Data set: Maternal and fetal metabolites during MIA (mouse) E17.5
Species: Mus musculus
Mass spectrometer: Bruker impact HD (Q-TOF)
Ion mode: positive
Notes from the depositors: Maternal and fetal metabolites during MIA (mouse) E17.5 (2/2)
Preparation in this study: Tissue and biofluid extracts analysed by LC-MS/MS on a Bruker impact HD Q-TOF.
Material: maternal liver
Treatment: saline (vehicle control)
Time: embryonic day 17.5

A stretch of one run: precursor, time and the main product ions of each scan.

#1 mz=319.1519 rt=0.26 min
strong (>30%): 319.1528
medium (5-30%): 137.0684 229.1189
weak (<5%): 138.0802 150.0885 151.0887 193.0993 230.1190 238.1139 317.1794

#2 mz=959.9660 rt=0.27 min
strong (>30%): 348.0178 363.9905 381.0832 543.1259
medium (5-30%): 196.8759 212.8499 234.9689 336.7825 382.0947 616.0742

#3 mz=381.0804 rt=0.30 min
strong (>30%): 381.0798
medium (5-30%): 126.0538 164.0761 231.1071 234.1000 379.0543 379.1218 379.1608
weak (<5%): 219.1055 296.1251

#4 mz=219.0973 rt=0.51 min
strong (>30%): 219.0971
medium (5-30%): 86.0967 97.0302 125.0619 157.0650 158.0588 174.0831 182.9868 187.0891 202.0833

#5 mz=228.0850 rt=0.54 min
strong (>30%): 97.0777 120.0213 130.0511 152.0788 162.0939 169.0669 170.1179 187.0455 193.0370 209.0398

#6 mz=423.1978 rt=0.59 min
strong (>30%): 238.0713 274.0917
medium (5-30%): 130.0487 192.0319 226.0710 239.0770 246.1002 256.0807 259.0369 421.1108

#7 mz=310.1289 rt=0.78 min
strong (>30%): 120.0796 132.0810 145.0522 166.0869 292.1189 310.1266
medium (5-30%): 97.0282 167.0883 222.0395 264.1216

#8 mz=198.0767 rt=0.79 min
strong (>30%): 198.0759
medium (5-30%): 126.0548 134.0949 180.0672
weak (<5%): 133.0793 150.0334 174.0344 175.1002 179.0192

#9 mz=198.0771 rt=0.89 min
strong (>30%): 198.0750
medium (5-30%): 82.0663 127.0559 135.0894 139.0667 151.0969 152.0732 163.0722 168.0860 179.7986

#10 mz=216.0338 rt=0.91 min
strong (>30%): 216.0332
medium (5-30%): 106.0678 124.0184 125.0639 134.0629 170.0839 171.0889 183.0163 187.0231 188.0380

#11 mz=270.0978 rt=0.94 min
strong (>30%): 137.0460 252.0887
medium (5-30%): 98.0968 118.0669 127.0409 132.0844 192.0708 204.0660 241.0714 270.0974

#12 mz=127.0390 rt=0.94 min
strong (>30%): 127.0373
medium (5-30%): 81.0276 84.9473 84.9614 92.0196 100.9973 101.0306 109.0279 115.0303 117.0122

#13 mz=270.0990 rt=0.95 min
strong (>30%): 126.0600 137.0480 204.0649 234.0796 252.0866 270.1010
medium (5-30%): 123.0600 127.0380 189.0775 241.0701

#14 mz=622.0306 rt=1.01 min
strong (>30%): 622.0272
medium (5-30%): 540.0067
weak (<5%): 246.9200 269.9329 287.9507 393.9671 413.9824 455.9900 477.9936 619.2550

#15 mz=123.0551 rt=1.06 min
strong (>30%): 123.0549
medium (5-30%): 80.0493 105.0736

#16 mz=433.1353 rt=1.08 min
strong (>30%): 127.0383 271.0851
medium (5-30%): 136.0621 179.0723 225.0795 243.0826 252.0827 253.0725 272.0823 433.1303

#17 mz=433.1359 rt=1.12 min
strong (>30%): 127.0401 271.0844
medium (5-30%): 165.0539 183.0693 193.0512 225.0766 252.0873 253.0700 270.0950 272.0854

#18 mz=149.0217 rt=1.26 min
strong (>30%): 149.0229
medium (5-30%): 84.9374 84.9636 88.0741 123.0058 127.0416 130.0910 132.1039 134.9961 146.0262

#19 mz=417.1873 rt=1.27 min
strong (>30%): 148.1149 201.0055 219.0200 309.0240 327.0435 345.1386 381.1687 399.1770 417.1914
medium (5-30%): 164.9900

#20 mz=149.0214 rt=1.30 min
strong (>30%): 132.0045 149.0202
medium (5-30%): 84.9587 86.9737 96.0549 127.0388 131.0683 131.9859 147.0351

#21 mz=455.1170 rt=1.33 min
strong (>30%): 455.1199
medium (5-30%): 293.0616
weak (<5%): 174.1071 198.9629 238.0719 245.0983 272.0164 294.0702 319.1136 438.2060

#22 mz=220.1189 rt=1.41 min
strong (>30%): 220.1203
medium (5-30%): 90.0554 103.0741 124.0773 175.9856 183.8291 184.0993 198.9675 201.0139 202.1064

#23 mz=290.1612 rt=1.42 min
strong (>30%): 182.9988 201.0100 219.0181 290.1632
medium (5-30%): 85.0296 127.0235 129.0576 136.0701 164.9861 184.0000

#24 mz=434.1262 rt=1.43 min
strong (>30%): 127.0388 162.0209 179.0485 271.0817 305.0818 306.9901 308.0940 434.1247
medium (5-30%): 198.9682 233.0597

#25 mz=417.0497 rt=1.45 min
strong (>30%): 164.9868 182.9984 201.0094 219.0193 309.0280 327.0391 399.1765
medium (5-30%): 148.1118 291.0146 381.1666

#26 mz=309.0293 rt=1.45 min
strong (>30%): 201.0026 219.0151 290.1579 306.9887 309.0263
medium (5-30%): 127.0404 182.9962 198.9675 216.9740 272.1461

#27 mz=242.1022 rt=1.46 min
strong (>30%): 115.0349 242.0987
medium (5-30%): 127.0394 128.0425 141.0565 153.0516 167.0426 219.0441 230.0751 231.0639

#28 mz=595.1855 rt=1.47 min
strong (>30%): 137.0471 271.0825 433.1391
medium (5-30%): 127.0380 165.0542 225.0793 235.0653 253.0776 272.0939 289.0957

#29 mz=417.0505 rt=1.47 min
strong (>30%): 164.9881 182.9975 201.0083 309.0292 327.0404
medium (5-30%): 127.0388 219.0187 291.0177 381.1690 400.1776

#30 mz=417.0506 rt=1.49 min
strong (>30%): 164.9868 182.9967 201.0079 219.0176 309.0297 327.0404 399.1780
medium (5-30%): 148.1120 291.0210 310.0288

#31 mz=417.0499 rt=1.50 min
strong (>30%): 164.9864 182.9977 201.0085 219.0191 309.0285
medium (5-30%): 148.1126 291.0179 327.0372 381.1685 399.1830

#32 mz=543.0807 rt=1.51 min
strong (>30%): 164.9859 182.9976 201.0093 291.0192 309.0288 327.0400 417.0499
medium (5-30%): 127.0410 219.0164 381.1360

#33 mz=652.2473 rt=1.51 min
strong (>30%): 310.1297 634.2329 652.2513
medium (5-30%): 166.0870 178.0842 264.1222 292.1210 293.1313 472.1893 635.2596

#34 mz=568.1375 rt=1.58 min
strong (>30%): 177.0336 231.0426 235.0233 243.0405 421.0901 550.1311
medium (5-30%): 127.0412 245.0569 475.0983 551.1295

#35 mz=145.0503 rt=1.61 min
strong (>30%): 145.0513
medium (5-30%): 84.9546 85.0274 99.0439 100.0323 115.0776 118.0705 119.0106 123.0438 127.0382

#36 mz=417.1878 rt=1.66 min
strong (>30%): 148.1113 235.0627 363.1505 381.1661 399.1723 417.1875
medium (5-30%): 136.0639 148.0774 237.1217 315.1279

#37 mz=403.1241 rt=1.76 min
strong (>30%): 241.0726
medium (5-30%): 115.1463 134.0978 167.0320 170.0428 303.1406 319.1334 343.1012 350.1430 385.1674

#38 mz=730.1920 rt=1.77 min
strong (>30%): 274.0961 712.1809 730.1864
medium (5-30%): 177.0323 243.0482 245.0602 421.0851 628.1381 676.1487 713.1888

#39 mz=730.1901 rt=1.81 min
strong (>30%): 243.0439 712.1818 730.1907
medium (5-30%): 208.0597 238.0729 274.0927 421.0871 694.1637 713.1755 714.1866

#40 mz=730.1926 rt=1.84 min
strong (>30%): 243.0434 421.0763 694.1657 712.1791 713.1793 730.1916
medium (5-30%): 177.0367 208.0618 628.1370 727.2589

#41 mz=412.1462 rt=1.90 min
strong (>30%): 136.0630 412.1440
medium (5-30%): 167.0077 226.1075 232.0884 354.2773 396.1763 397.1167 397.1709 410.1438

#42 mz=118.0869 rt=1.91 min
strong (>30%): 118.0848
medium (5-30%): 117.0601 118.0581 118.1219

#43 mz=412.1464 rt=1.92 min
strong (>30%): 136.0629 412.1480
medium (5-30%): 123.0389 137.0699 207.0434 230.1053 247.1255 256.0496 327.0133 392.1584

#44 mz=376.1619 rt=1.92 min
strong (>30%): 214.1078 376.1645
medium (5-30%): 182.9708 258.0867 282.0736 287.0879 294.1504 342.0853 360.1143 370.1609

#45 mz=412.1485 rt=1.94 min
strong (>30%): 136.0628 412.1488
medium (5-30%): 88.0520 137.0754 211.0656 232.0882 250.0952 251.1104 314.1771 410.1230

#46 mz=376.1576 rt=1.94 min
strong (>30%): 214.1078 376.1606
medium (5-30%): 136.0772 168.1023 196.0970 205.0976 235.1473 301.9960 333.1691 374.1322

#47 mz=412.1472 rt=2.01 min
strong (>30%): 136.0623 412.1479
medium (5-30%): 137.0668 143.0383
weak (<5%): 178.0704 205.1027 250.0942 262.0824 347.0970 376.0909

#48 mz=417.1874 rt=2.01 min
strong (>30%): 148.1117 381.1695 399.1791 417.1830
medium (5-30%): 149.1158 175.1276 219.1094 315.1299 363.1668 364.1576

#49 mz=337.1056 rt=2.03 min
strong (>30%): 335.1248 337.1050
medium (5-30%): 99.0432 164.0727 223.0600 272.1490 279.0662 290.1278 300.1291 322.0313

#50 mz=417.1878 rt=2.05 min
strong (>30%): 148.1110 363.1538 381.1628 399.1758 417.1835
medium (5-30%): 176.1103 255.1371 333.1426 345.1449 349.0922

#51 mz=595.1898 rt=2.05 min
strong (>30%): 127.0389 271.0841
medium (5-30%): 137.0487 152.0612 241.0729 253.0759 271.0441 272.0905 274.0959 433.1469

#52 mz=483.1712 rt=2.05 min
strong (>30%): 127.0409 159.0671 321.1192
medium (5-30%): 76.0224 128.0411 145.0501 322.1113 473.1455 480.6912 481.1854

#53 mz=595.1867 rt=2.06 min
strong (>30%): 271.0809
medium (5-30%): 127.0403 165.0536 179.0406 223.0657 253.0739 268.1118 272.0883 273.0787 433.1369

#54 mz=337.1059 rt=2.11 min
strong (>30%): 337.1069
medium (5-30%): 130.0606 136.0391 177.0247 200.1037 217.0870 251.0915 272.0446 291.0796 329.8204

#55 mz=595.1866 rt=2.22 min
strong (>30%): 127.0401 271.0817
medium (5-30%): 137.0595 205.0437 243.0875 253.0788 268.1106 343.1056 415.1310 574.1332

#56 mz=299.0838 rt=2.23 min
strong (>30%): 136.0616
medium (5-30%): 119.0362 137.0656 175.0429 282.1402 293.0597 299.0816
weak (<5%): 137.0447 181.0457 203.0312

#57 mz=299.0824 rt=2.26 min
strong (>30%): 136.0608
medium (5-30%): 83.0519 119.0373 137.0649 190.0473 282.1335 297.1237
weak (<5%): 136.0282 297.0534 297.1536

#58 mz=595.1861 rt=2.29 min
strong (>30%): 127.0403 271.0830
medium (5-30%): 207.0609 225.0714 235.0598 243.0882 289.0905 343.1012 578.1605 595.1778

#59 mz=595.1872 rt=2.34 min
strong (>30%): 127.0390 271.0832
medium (5-30%): 145.0489 165.0543 225.0760 235.0617 254.0755 272.0865 343.0938 433.1442

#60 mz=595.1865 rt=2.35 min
strong (>30%): 127.0393 271.0834
medium (5-30%): 128.0408 137.0603 193.0501 234.0745 253.0729 271.0272 272.0889 433.1295
